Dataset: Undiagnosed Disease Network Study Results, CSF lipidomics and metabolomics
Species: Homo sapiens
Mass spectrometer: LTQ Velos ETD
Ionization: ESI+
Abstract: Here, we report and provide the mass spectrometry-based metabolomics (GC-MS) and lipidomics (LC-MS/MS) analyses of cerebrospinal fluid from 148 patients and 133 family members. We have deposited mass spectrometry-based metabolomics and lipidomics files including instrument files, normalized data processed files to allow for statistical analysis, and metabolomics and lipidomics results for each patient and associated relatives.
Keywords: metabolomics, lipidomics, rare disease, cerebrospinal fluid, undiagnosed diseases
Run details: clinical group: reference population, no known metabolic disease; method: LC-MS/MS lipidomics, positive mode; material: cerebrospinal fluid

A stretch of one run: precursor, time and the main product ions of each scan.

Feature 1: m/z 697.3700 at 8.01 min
- 609.4117   1
- 626.0341   9
- 628.3478   1
- 637.3724   100
- 638.4129   11
- 639.4644   2
- 641.5558   1
- 653.2549   1
- 658.7659   1
- 659.4655   12
- 660.4386   4
- 679.4785   3
- 688.4370   2
- 689.0778   4

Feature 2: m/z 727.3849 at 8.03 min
- 293.1302   3
- 293.7626   3
- 312.1773   4
- 313.1230   7
- 369.1832   42
- 394.1193   3
- 525.1642   7
- 557.2090   19
- 582.2289   4
- 606.6980   3
- 613.2703   89
- 643.8647   3
- 669.3331   100
- 699.8190   3

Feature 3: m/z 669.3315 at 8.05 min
- 181.0264   17
- 189.0314   3
- 227.0473   3
- 245.0943   7
- 283.1099   11
- 313.1207   30
- 339.1726   3
- 353.1884   3
- 369.1833   100
- 383.1990   3
- 501.1452   4
- 557.2072   55
- 613.2702   97
- 669.3334   43

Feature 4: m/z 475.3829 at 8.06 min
- 133.0841   4
- 134.0905   3
- 149.0790   3
- 150.0852   3
- 162.1107   24
- 163.1169   43
- 190.0835   8
- 190.1056   2
- 191.0897   96
- 192.0958   100
- 208.1164   5
- 209.1224   62
- 428.3715   4
- 429.3783   7

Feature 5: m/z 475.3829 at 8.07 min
- 162.0789   4
- 163.1163   6
- 190.1216   3
- 191.1026   26
- 192.1088   23
- 208.1274   10
- 209.1279   100
- 355.3142   1
- 428.4353   8
- 429.4103   13
- 432.4226   2
- 455.5088   2
- 456.4256   21
- 457.3958   33

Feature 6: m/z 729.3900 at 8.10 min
- 208.9005   3
- 369.1835   11
- 370.1860   11
- 477.0494   3
- 525.1652   4
- 558.2074   7
- 607.5101   3
- 613.2706   11
- 614.2737   40
- 615.2750   17
- 669.3351   20
- 670.3361   100
- 671.3388   49
- 729.3965   18

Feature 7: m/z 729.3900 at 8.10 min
- 669.3229   17
- 670.3624   100
- 671.3398   17

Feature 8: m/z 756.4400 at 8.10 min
- 133.0860   17
- 177.1128   5
- 306.7568   3
- 369.1821   10
- 413.0400   3
- 449.8199   3
- 450.3360   3
- 469.0859   3
- 473.7235   3
- 525.1548   4
- 557.2061   5
- 613.2700   44
- 669.3331   100
- 756.4361   21

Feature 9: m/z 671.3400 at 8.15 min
- 181.0264   24
- 283.1098   11
- 313.1205   26
- 314.1238   24
- 369.1834   64
- 370.1865   92
- 371.1891   27
- 557.2075   16
- 558.2108   56
- 559.2134   28
- 613.2689   13
- 614.2735   100
- 615.2760   64
- 671.3394   35

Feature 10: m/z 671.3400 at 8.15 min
- 369.1926   4
- 370.2135   5
- 371.1561   1
- 557.2294   2
- 558.2284   6
- 559.2333   2
- 613.5844   19
- 614.3441   100
- 615.1894   38

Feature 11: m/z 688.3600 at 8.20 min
- 470.0247   6
- 471.0986   3
- 503.2029   2
- 551.3876   2
- 603.4641   3
- 628.0421   3
- 629.3152   7
- 630.1689   2
- 647.6108   2
- 653.5003   4
- 659.0704   2
- 670.3124   10
- 671.3234   100
- 679.2923   3

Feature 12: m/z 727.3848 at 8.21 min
- 93.8585   5
- 124.1044   6
- 142.1805   5
- 165.0293   7
- 193.1869   6
- 351.9641   6
- 369.1825   34
- 541.3140   5
- 557.2150   12
- 596.4760   6
- 613.2695   85
- 620.9747   5
- 659.2512   5
- 669.3342   100

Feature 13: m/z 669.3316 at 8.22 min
- 181.0264   17
- 189.0316   3
- 227.0474   3
- 245.0943   7
- 283.1099   12
- 313.1207   29
- 339.1726   3
- 353.1885   2
- 369.1835   100
- 383.1993   3
- 501.1450   4
- 557.2072   56
- 613.2704   97
- 669.3336   46

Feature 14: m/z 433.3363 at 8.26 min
- 134.0905   4
- 136.1062   4
- 162.1109   19
- 163.0952   4
- 163.1171   66
- 191.1121   9
- 192.0963   4
- 204.0994   6
- 205.1055   100
- 206.1116   96
- 223.1384   62
- 372.3098   6
- 373.3160   23
- 415.3293   4

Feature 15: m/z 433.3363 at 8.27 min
- 163.1582   2
- 204.2097   2
- 205.1541   16
- 206.1248   13
- 223.1697   100
- 372.3614   5
- 373.3450   15
- 400.3542   21
- 401.3222   61
- 414.3976   10
- 415.3686   17

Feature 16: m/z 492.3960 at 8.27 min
- 95.8585   20
- 152.0674   23
- 162.8557   21
- 164.8841   21
- 179.9308   19
- 192.1169   41
- 308.2092   22
- 389.8646   23
- 413.2181   22
- 421.6542   21
- 433.2711   100
- 466.9630   25

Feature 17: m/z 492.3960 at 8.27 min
- 392.4297   21
- 407.1469   15
- 431.3703   17
- 432.3498   32
- 433.2577   100
- 434.3567   88
- 447.4085   62
- 455.2021   22
- 457.0462   29
- 463.7076   23
- 464.5495   65
- 473.3642   67
- 474.2538   74
- 475.4221   73

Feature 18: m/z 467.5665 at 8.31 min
- 120.1062   17
- 121.1072   23
- 167.0843   100
- 168.0786   4
- 420.7088   3
- 448.7414   4
- 450.3901   1

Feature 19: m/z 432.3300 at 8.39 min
- 120.0619   9
- 133.1018   5
- 162.1396   2
- 166.0912   44
- 204.0984   9
- 205.0957   18
- 222.1290   100
- 371.3216   4
- 372.3368   19
- 399.3340   12
- 400.3128   70
- 413.3966   6
- 414.4185   35
- 415.2440   14

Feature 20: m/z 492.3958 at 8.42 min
- 282.1254   18
- 361.2164   18
- 362.2904   20
- 432.3195   40
- 433.3202   48
- 434.2474   47
- 446.1810   33
- 447.2575   77
- 456.1286   52
- 462.2897   19
- 473.3464   58
- 474.3661   59
- 475.2875   100
- 483.4855   36

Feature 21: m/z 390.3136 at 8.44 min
- 319.2910   3
- 336.3289   100
- 337.2619   2
- 354.3172   50
- 372.2630   36
- 373.1939   2

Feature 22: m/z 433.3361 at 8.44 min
- 120.0808   6
- 133.1082   24
- 162.1105   10
- 163.1168   43
- 164.1212   21
- 166.0864   6
- 167.0897   6
- 205.1051   59
- 206.1107   100
- 207.1154   43
- 223.1383   28
- 224.1424   35
- 373.3137   9
- 374.3191   20

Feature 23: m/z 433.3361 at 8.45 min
- 133.0797   31
- 166.0219   9
- 167.0463   9
- 205.0982   11
- 206.1090   21
- 207.0562   9
- 223.1135   67
- 224.0956   100
- 373.3660   12
- 374.2803   20
- 401.2989   37
- 402.2628   87
- 416.4592   68
- 417.1696   8

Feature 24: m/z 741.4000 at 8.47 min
- 283.2668   1
- 328.7134   1
- 369.1831   9
- 390.1159   1
- 426.1392   1
- 478.0563   1
- 481.4704   1
- 571.2215   3
- 599.2591   3
- 627.2845   29
- 655.3235   2
- 656.0397   1
- 683.3480   100
- 741.4003   28

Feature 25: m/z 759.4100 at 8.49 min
- 133.0860   11
- 177.1122   4
- 184.0738   1
- 241.0625   4
- 245.0938   7
- 283.2635   100
- 284.2669   40
- 301.1575   2
- 371.1992   2
- 401.2094   62
- 645.2997   2
- 701.3586   22

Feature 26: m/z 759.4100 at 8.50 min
- 283.2190   15
- 284.3486   4
- 415.3632   1
- 701.3140   100
- 740.8065   3
- 741.5436   29
- 742.4963   17

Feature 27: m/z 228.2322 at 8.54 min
- 82.9688   9
- 99.0847   5
- 116.1586   12
- 130.1651   21
- 134.9358   4
- 144.0419   9
- 158.1746   6
- 172.2245   9
- 182.1974   27
- 192.1676   15
- 193.1978   70
- 210.1988   37
- 211.1567   100
- 212.0194   5

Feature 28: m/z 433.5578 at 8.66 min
- 90.0549   2
- 91.0611   2
- 114.0664   4
- 133.0833   100
- 133.1071   4

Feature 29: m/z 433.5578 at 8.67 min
- 90.0801   2
- 114.0754   4
- 115.0192   2
- 133.0795   100
- 134.1360   1
- 223.2074   3
- 279.1756   1
- 320.9809   3
- 335.2428   3
- 377.1084   6
- 386.6819   1
- 401.4388   2
- 414.7717   2
- 416.3256   2

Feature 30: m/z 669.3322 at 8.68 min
- 181.0265   21
- 189.0316   3
- 227.0475   4
- 245.0945   9
- 283.1100   13
- 313.1208   33
- 369.1836   100
- 370.1867   12
- 501.1454   4
- 557.2075   54
- 558.2107   10
- 613.2705   88
- 614.2748   17
- 669.3337   39

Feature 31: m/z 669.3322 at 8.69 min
- 369.3154   11
- 557.2404   11
- 613.2585   100
- 614.0763   3
- 669.3386   2

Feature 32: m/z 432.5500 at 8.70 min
- 114.0942   4
- 115.1088   2
- 132.0334   4
- 133.0575   100
- 166.1520   3
- 215.1361   2
- 223.0880   2
- 245.0944   2
- 279.1648   6
- 320.9453   8
- 377.0479   15
- 396.3638   2
- 414.5077   26
- 415.2917   22

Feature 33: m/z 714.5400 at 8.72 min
- 283.2681   38
- 415.2828   4
- 609.5414   1
- 613.3120   6
- 653.4825   2
- 669.3738   50
- 696.5952   5
- 697.5499   100
- 698.3671   4

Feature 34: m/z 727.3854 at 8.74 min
- 385.2601   10
- 421.2277   9
- 427.9282   9
- 581.2917   8
- 607.5013   10
- 639.4301   13
- 651.5150   18
- 669.3775   100
- 671.2202   22
- 681.6115   11
- 691.3897   7
- 696.3649   7
- 709.4529   20
- 718.0910   8

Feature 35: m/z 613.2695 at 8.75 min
- 181.0263   7
- 189.0315   5
- 227.0471   5
- 239.0472   2
- 245.0941   9
- 257.0578   2
- 283.1098   13
- 297.1252   3
- 313.1205   100
- 327.1362   3
- 369.1833   27
- 501.1451   8
- 557.2068   82
- 613.2700   35

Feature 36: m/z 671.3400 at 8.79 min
- 181.0263   29
- 283.1095   12
- 313.1205   26
- 314.1234   26
- 369.1831   69
- 370.1863   100
- 371.1889   46
- 557.2067   13
- 558.2107   57
- 559.2133   46
- 613.2692   12
- 614.2732   93
- 615.2758   98
- 671.3387   53

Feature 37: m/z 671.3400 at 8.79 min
- 283.2286   2
- 369.2027   4
- 370.1521   6
- 371.2062   2
- 557.2846   2
- 558.2311   6
- 559.2337   4
- 613.5758   18
- 614.3553   100
- 615.2222   59
- 653.4871   3
- 654.4897   3

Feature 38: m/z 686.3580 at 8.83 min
- 94.9107   38
- 120.9035   31
- 136.8195   27
- 136.9520   33
- 167.2093   30
- 203.7880   35
- 255.2260   37
- 282.2322   33
- 305.1644   40
- 336.0616   32
- 416.6876   37
- 496.2794   100
- 567.7902   29

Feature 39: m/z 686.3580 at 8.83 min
- 387.1147   12
- 429.9930   14
- 496.4186   36
- 598.7982   11
- 609.1952   14
- 623.5997   18
- 626.1595   29
- 627.3997   38
- 628.3455   15
- 630.2112   11
- 637.2128   13
- 647.8267   9
- 668.5892   73
- 669.5629   100

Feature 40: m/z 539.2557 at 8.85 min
- 131.0383   5
- 141.1335   2
- 144.0509   2
- 159.0678   45
- 174.9897   15
- 231.0423   33
- 253.1220   17
- 287.0989   2
- 479.2984   1
- 483.1901   100
- 521.3411   2
- 522.3347   1

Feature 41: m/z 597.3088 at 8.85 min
- 133.0849   15
- 196.9701   16
- 234.9556   15
- 244.1801   15
- 254.1481   14
- 283.2625   100
- 284.2659   24
- 304.0962   16
- 331.1322   21
- 338.2385   28
- 339.2412   29
- 341.0761   16
- 351.6840   13
- 465.0594   14

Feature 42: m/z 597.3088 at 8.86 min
- 219.2306   20
- 283.2734   34
- 369.1931   19
- 467.2935   19
- 509.4092   19
- 537.2690   62
- 538.4039   15
- 539.2938   47
- 553.4439   21
- 561.4191   44
- 562.4288   17
- 578.5929   64
- 579.4285   100
- 580.3923   51

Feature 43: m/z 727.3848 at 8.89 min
- 325.3822   10
- 430.3437   10
- 509.3124   8
- 543.4081   8
- 567.3957   16
- 597.1160   17
- 602.2563   12
- 643.3450   9
- 667.5092   61
- 669.2626   100
- 681.4571   12
- 683.4268   12
- 709.6918   19
- 710.6860   30

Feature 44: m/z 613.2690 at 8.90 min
- 181.0262   8
- 189.0315   5
- 227.0470   6
- 239.0470   2
- 245.0940   8
- 257.0583   2
- 283.1096   13
- 297.1249   2
- 313.1203   100
- 327.1355   3
- 369.1831   28
- 501.1446   8
- 557.2065   81
- 613.2698   36

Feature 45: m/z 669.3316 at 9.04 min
- 369.1863   7
- 557.2584   6
- 584.1889   1
- 609.4141   2
- 611.3340   1
- 613.2940   100
- 651.4430   2

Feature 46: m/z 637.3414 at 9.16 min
- 165.0314   14
- 229.0992   3
- 239.0837   2
- 241.0629   7
- 297.1254   12
- 337.0247   2
- 353.1881   100
- 393.0873   5
- 469.1586   2
- 525.1589   7
- 525.2247   22
- 581.2207   14
- 581.2859   89
- 637.3439   98

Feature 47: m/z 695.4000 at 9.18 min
- 353.1869   5
- 581.2791   17
- 637.3426   100
- 695.3947   39

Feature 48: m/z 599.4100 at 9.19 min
- 98.1237   2
- 116.0197   2
- 133.0861   5
- 163.1113   2
- 181.8619   2
- 219.1746   88
- 220.1780   100
- 221.1810   43
- 273.7041   2
- 513.9586   2
- 516.1099   2
- 543.1965   4

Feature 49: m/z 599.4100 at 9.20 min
- 203.1099   2
- 204.1734   2
- 219.1948   97
- 220.1768   100
- 221.1718   39
- 524.4702   1
- 525.4081   5
- 526.3320   6
- 539.1375   2
- 541.3814   2
- 543.2583   3
- 580.2491   2
- 581.3996   22
- 582.3489   40

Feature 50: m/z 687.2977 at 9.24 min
- 147.1172   2
- 189.1644   1
- 198.9927   22
- 239.0474   3
- 245.0944   2
- 275.0241   2
- 331.0868   26
- 387.1498   69
- 519.1112   16
- 575.1741   82
- 631.2368   100
- 687.2997   22

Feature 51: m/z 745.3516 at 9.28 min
- 485.4805   21
- 562.4745   25
- 637.1176   18
- 659.3842   47
- 660.5822   23
- 682.0776   27
- 685.5237   26
- 687.2804   46
- 689.2107   53
- 702.7375   47
- 709.4736   26
- 726.4921   17
- 727.6111   98
- 728.7139   100

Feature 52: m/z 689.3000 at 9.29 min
- 198.9926   9
- 200.9894   17
- 331.0866   7
- 333.0840   21
- 387.1497   13
- 388.1530   16
- 389.1468   58
- 521.1089   14
- 575.1747   6
- 576.1772   24
- 577.1714   73
- 632.2398   29
- 633.2347   100
- 689.2985   24

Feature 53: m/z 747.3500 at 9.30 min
- 492.3431   6
- 506.3698   8
- 618.3749   7
- 619.3748   9
- 635.5346   6
- 662.7549   10
- 687.4307   39
- 688.5053   20
- 689.3840   18
- 704.0024   6
- 711.4367   12
- 729.5795   27
- 730.3917   100
- 739.3839   6

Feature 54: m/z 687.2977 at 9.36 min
- 147.1172   2
- 189.1642   1
- 198.9926   22
- 239.0470   3
- 245.0942   2
- 275.0238   2
- 331.0866   27
- 387.1496   70
- 519.1108   16
- 575.1738   83
- 631.2365   100
- 687.2995   23

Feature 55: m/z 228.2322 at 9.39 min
- 86.1111   8
- 100.0782   19
- 111.1371   7
- 116.1038   34
- 127.1092   11
- 141.1652   5
- 144.1362   6
- 169.1021   18
- 170.1562   92
- 175.1636   36
- 186.8974   13
- 193.0335   76
- 210.2044   78
- 211.1392   100

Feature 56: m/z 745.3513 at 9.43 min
- 427.2565   9
- 539.2720   12
- 659.4252   10
- 660.4298   46
- 683.6184   9
- 684.7820   17
- 685.4925   25
- 687.0259   26
- 701.1885   16
- 708.8828   9
- 710.7943   12
- 713.5537   14
- 727.3751   100
- 728.5197   84

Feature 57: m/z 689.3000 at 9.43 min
- 198.9924   6
- 200.9895   19
- 331.0860   4
- 332.0901   4
- 333.0839   20
- 387.1499   10
- 388.1529   11
- 389.1466   59
- 521.1083   14
- 576.1764   15
- 577.1714   75
- 632.2397   19
- 633.2349   100
- 689.2978   22

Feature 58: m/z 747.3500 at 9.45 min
- 547.3704   17
- 624.8651   17
- 662.3215   45
- 663.1473   17
- 671.1453   25
- 673.4627   20
- 685.6414   16
- 687.3036   60
- 689.3491   41
- 704.7926   21
- 728.9464   29
- 729.7211   94
- 730.5200   100
- 739.2712   61

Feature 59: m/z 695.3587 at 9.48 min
- 102.9234   6
- 180.2190   6
- 184.0734   100
- 185.0783   11
- 192.1001   6
- 194.8099   6
- 198.8925   7
- 254.8978   5
- 284.1136   8
- 287.9519   6
- 496.1060   6
- 621.3682   8

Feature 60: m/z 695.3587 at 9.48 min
- 184.0706   62
- 493.3743   21
- 581.3625   30
- 620.8755   29
- 621.4990   18
- 635.3125   68
- 636.2335   19
- 637.2603   100
- 639.4008   30
- 657.1067   37
- 659.2733   33
- 663.4599   20
- 677.4987   77
- 678.8206   22

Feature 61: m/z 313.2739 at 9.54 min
- 71.0847   6
- 81.1117   19
- 85.1100   9
- 95.1102   28
- 97.1043   14
- 109.0973   22
- 111.1111   6
- 123.1215   18
- 125.0847   8
- 137.1177   12
- 221.2325   10
- 239.2440   58
- 257.2299   75
- 313.2705   100

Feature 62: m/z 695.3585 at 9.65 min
- 110.1484   10
- 126.1514   11
- 135.8449   10
- 145.8137   10
- 184.0735   100
- 248.8858   12
- 269.0536   11
- 331.4126   11
- 343.0370   11
- 359.3909   13
- 429.9486   11
- 457.1962   20
- 533.5970   19
- 629.4717   11

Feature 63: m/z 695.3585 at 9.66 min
- 184.0797   45
- 293.1951   22
- 327.2787   19
- 456.8536   19
- 533.6641   41
- 607.3640   32
- 635.3682   65
- 637.4172   100
- 651.2565   24
- 659.4776   31
- 663.8265   19
- 676.5729   31
- 677.4534   90
- 678.3589   18

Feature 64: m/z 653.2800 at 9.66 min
- 181.0264   12
- 267.1513   3
- 329.0977   10
- 353.1880   2
- 369.1833   100
- 385.1598   4
- 391.1079   2
- 409.0642   9
- 447.1705   31
- 485.0969   2
- 541.1583   39
- 597.2206   99
- 621.3118   6
- 653.2787   63

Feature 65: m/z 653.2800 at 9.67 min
- 329.0986   2
- 369.1905   100
- 369.7971   2
- 385.1465   2
- 391.1029   1
- 447.1848   28
- 541.1757   8
- 597.2273   99
- 597.8395   3
- 621.3471   3

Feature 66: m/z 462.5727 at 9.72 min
- 117.0599   1
- 143.0915   33
- 144.1224   2
- 145.0549   84
- 145.9963   4
- 162.1067   3
- 429.6771   8
- 444.4784   17
- 445.5175   100

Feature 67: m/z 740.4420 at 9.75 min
- 109.0533   2
- 181.0271   6
- 184.0738   8
- 243.2891   2
- 368.2829   2
- 369.1831   100
- 370.2612   2
- 438.1203   2
- 447.1704   32
- 533.9548   2
- 596.4590   2
- 621.3134   7
- 653.3363   5
- 720.8710   2

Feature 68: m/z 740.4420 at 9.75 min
- 369.2368   11
- 447.2354   2
- 597.3580   1
- 653.3124   100

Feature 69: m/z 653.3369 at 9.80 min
- 369.2059   100
- 391.1156   1
- 447.1713   27
- 597.2567   24
- 621.3440   3

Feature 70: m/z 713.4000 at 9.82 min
- 369.2417   4
- 370.2404   8
- 371.2864   3
- 449.2361   2
- 468.5065   2
- 598.6570   1
- 599.3322   2
- 652.7463   2
- 653.5306   7
- 654.5023   29
- 655.4080   100
- 656.6744   2
- 677.1993   2
- 695.3504   3

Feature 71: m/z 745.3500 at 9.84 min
- 127.9634   5
- 133.0862   16
- 256.8883   4
- 324.1587   4
- 387.1472   7
- 570.1246   5
- 575.1771   10
- 631.2361   61
- 656.0600   5
- 662.6905   4
- 663.5427   4
- 687.2996   100
- 716.2265   5
- 745.3499   34

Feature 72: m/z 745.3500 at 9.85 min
- 687.2444   100
- 727.5267   10
- 728.6317   12

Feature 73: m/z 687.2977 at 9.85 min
- 147.1173   3
- 198.9928   32
- 239.0475   4
- 245.0947   3
- 275.0244   3
- 331.0869   37
- 387.1500   87
- 388.1535   5
- 519.1116   20
- 575.1745   96
- 576.1780   9
- 631.2372   100
- 632.2421   12
- 687.3003   19

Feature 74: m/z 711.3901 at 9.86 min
- 369.1833   100
- 447.1701   29
- 653.3323   6

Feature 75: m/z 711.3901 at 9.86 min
- 369.1199   13
- 447.2078   3
- 597.2507   2
- 651.2355   2
- 652.6526   11
- 653.3380   100
- 693.2729   2

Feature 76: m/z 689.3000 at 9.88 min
- 198.9925   9
- 200.9894   16
- 331.0863   6
- 333.0836   20
- 387.1496   12
- 388.1528   17
- 389.1465   59
- 521.1082   14
- 575.1746   6
- 576.1771   24
- 577.1713   77
- 632.2396   30
- 633.2344   100
- 689.2978   24

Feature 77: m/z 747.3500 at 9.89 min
- 264.2665   1
- 480.8507   1
- 687.2835   16
- 688.3535   58
- 689.2637   100
- 689.8950   1
- 708.7894   1
- 729.4915   3
- 730.3688   2
- 739.0150   2

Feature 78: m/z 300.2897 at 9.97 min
- 70.1714   1
- 72.0797   37
- 90.1935   3
- 255.2325   100
- 283.4123   1
- 300.2861   60

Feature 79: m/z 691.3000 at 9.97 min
- 200.9894   28
- 333.0836   22
- 334.0872   19
- 389.1466   44
- 390.1500   60
- 391.1528   22
- 522.1119   14
- 577.1713   23
- 578.1744   82
- 579.1772   52
- 633.2338   12
- 634.2374   100
- 635.2398   83
- 691.3038   25

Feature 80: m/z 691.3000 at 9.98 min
- 389.1749   2
- 390.1541   2
- 577.1752   1
- 578.2001   5
- 579.1985   2
- 633.5879   21
- 634.3608   100
- 635.1832   42

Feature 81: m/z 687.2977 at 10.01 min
- 147.1169   2
- 189.1641   1
- 198.9924   20
- 239.0473   2
- 245.0941   2
- 275.0235   2
- 331.0864   24
- 387.1494   66
- 519.1107   14
- 575.1735   79
- 631.2362   100
- 687.2991   23

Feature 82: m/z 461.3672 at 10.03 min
- 134.0905   3
- 136.1062   4
- 162.1109   20
- 163.0951   5
- 163.1170   63
- 164.1010   5
- 191.1120   7
- 192.0962   4
- 204.0993   6
- 205.1055   100
- 206.1116   93
- 223.1384   58
- 400.3412   6
- 401.3473   19

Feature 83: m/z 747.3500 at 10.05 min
- 219.2272   1
- 385.2589   3
- 457.4545   2
- 547.5151   1
- 631.5502   1
- 686.3543   2
- 687.2252   13
- 688.3021   42
- 689.2789   100
- 690.2696   3
- 691.0599   1
- 715.6630   2
- 729.5423   2
- 730.5295   3

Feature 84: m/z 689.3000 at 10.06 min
- 198.9925   12
- 200.9893   25
- 331.0865   8
- 332.0898   7
- 333.0836   30
- 387.1496   14
- 388.1529   20
- 389.1465   73
- 521.1084   18
- 576.1771   25
- 577.1712   92
- 632.2394   26
- 633.2348   100
- 689.2980   22

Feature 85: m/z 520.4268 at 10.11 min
- 277.1159   6
- 309.3086   5
- 332.1423   5
- 332.9754   8
- 459.7939   4
- 461.1372   31
- 462.2700   11
- 463.1006   4
- 464.1262   6
- 485.2412   5
- 488.1838   5
- 502.3200   24
- 503.3273   100
- 504.1772   5

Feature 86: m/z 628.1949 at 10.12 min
- 317.3742   10
- 371.0790   32
- 415.3048   39
- 445.1488   12
- 543.0959   27
- 568.0669   36
- 570.2469   20
- 574.3846   10
- 584.3234   16
- 593.2793   17
- 598.4391   13
- 609.8208   10
- 610.4640   41
- 611.5665   100

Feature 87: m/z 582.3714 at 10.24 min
- 96.0807   100
- 283.2633   2
- 375.1728   14
- 431.2352   11
- 487.2971   3
- 526.1858   2
- 526.3089   2
- 582.3726   18

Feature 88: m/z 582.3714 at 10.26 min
- 375.1584   51
- 431.2343   95
- 432.2734   5
- 470.2372   13
- 487.3117   43
- 488.4041   4
- 522.6111   6
- 523.5199   10
- 524.4962   6
- 525.3033   7
- 526.2950   100
- 527.3265   12
- 564.4689   10
- 565.4631   15

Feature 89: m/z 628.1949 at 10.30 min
- 383.3192   17
- 415.3391   31
- 470.3622   17
- 543.2541   21
- 551.6842   15
- 555.8710   17
- 568.0166   41
- 569.4369   14
- 570.3260   35
- 583.6458   16
- 592.4244   13
- 610.4302   59
- 611.4750   100
- 620.2440   14

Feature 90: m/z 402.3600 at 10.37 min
- 98.1206   1
- 116.0585   1
- 156.1289   7
- 174.1418   84
- 269.2432   100
- 283.3314   2
- 383.7279   2
- 384.4259   11
- 385.2833   2

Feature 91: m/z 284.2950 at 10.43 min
- 124.1450   10
- 178.2274   9
- 199.7626   17
- 210.1082   11
- 224.1447   20
- 225.0346   13
- 226.1533   12
- 238.1247   11
- 240.0056   15
- 241.1747   12
- 242.2228   19
- 249.2422   18
- 266.2111   100
- 267.1702   100
